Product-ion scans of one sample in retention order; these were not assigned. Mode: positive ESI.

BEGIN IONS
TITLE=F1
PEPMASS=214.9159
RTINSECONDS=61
129.9861 699
169.1387 999
213.0730 839
213.1126 899
213.1330 879
END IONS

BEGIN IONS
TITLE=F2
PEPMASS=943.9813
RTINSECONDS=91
279.2039 66
378.8041 72
423.8703 46
565.9130 54
648.9308 66
707.8374 46
775.5867 50
815.9008 47
872.0226 33
943.9847 999
END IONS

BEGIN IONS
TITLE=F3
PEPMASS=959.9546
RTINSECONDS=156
101.0028 63
429.4325 88
452.4801 62
552.5367 66
773.1771 82
897.7135 77
941.5049 67
950.0190 71
957.9796 201
959.9656 999
END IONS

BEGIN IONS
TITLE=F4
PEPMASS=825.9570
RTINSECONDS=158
273.9213 67
326.8871 71
336.0401 71
361.1339 71
659.7392 67
676.2203 66
682.9341 67
693.9388 72
808.1871 76
825.9624 999
END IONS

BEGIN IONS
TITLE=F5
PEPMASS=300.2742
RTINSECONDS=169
140.1436 151
145.1014 52
162.9742 95
209.1498 90
220.1016 122
223.9509 60
240.9866 130
257.9766 52
298.3171 57
300.2784 999
END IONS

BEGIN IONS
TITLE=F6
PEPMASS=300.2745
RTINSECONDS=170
162.9717 84
240.9867 54
248.1180 39
254.1425 39
263.7282 45
278.0313 35
280.1103 43
281.1697 48
291.7649 39
300.2768 999
END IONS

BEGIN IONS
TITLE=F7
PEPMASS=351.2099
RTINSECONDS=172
94.9437 75
122.0288 80
125.0974 85
202.0759 80
233.1245 112
237.1408 81
333.0769 85
349.1736 129
349.2028 112
351.2141 999
END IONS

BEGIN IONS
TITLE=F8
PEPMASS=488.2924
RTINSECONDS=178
104.0601 82
187.0784 77
257.0217 72
291.1519 146
310.2282 80
311.1649 78
353.1900 82
413.2690 101
486.2477 97
488.2996 999
END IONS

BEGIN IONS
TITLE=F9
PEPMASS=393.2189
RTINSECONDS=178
155.1149 112
178.0503 102
189.0873 100
196.1307 114
212.8976 100
224.0947 233
314.1528 102
373.1847 131
391.2067 116
393.2237 999
END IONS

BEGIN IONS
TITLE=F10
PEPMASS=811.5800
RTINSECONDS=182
343.1813 45
383.1939 43
412.2867 58
430.2973 42
433.2064 42
448.3065 42
466.3105 75
488.2994 101
809.5791 75
811.5879 999
END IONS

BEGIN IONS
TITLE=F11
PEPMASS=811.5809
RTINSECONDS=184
149.1376 65
280.1359 66
393.1579 61
484.1329 60
488.3000 127
555.1901 66
733.4881 81
809.3532 74
809.5754 119
811.5877 999
END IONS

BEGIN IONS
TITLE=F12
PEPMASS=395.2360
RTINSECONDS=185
135.1174 53
137.1331 58
323.2638 65
323.7676 63
332.7732 76
350.2792 105
350.7810 81
377.1324 51
393.2220 481
395.2398 999
END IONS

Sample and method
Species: Cyanobacteria
Instrument: maXis
Preparation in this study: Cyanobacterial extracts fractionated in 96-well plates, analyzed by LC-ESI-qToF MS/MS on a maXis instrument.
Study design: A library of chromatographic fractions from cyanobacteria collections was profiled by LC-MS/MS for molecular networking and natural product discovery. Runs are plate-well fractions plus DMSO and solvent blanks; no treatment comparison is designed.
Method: LC-ESI-qToF MS/MS, maXis
Project: Cyanobacteria
Accession: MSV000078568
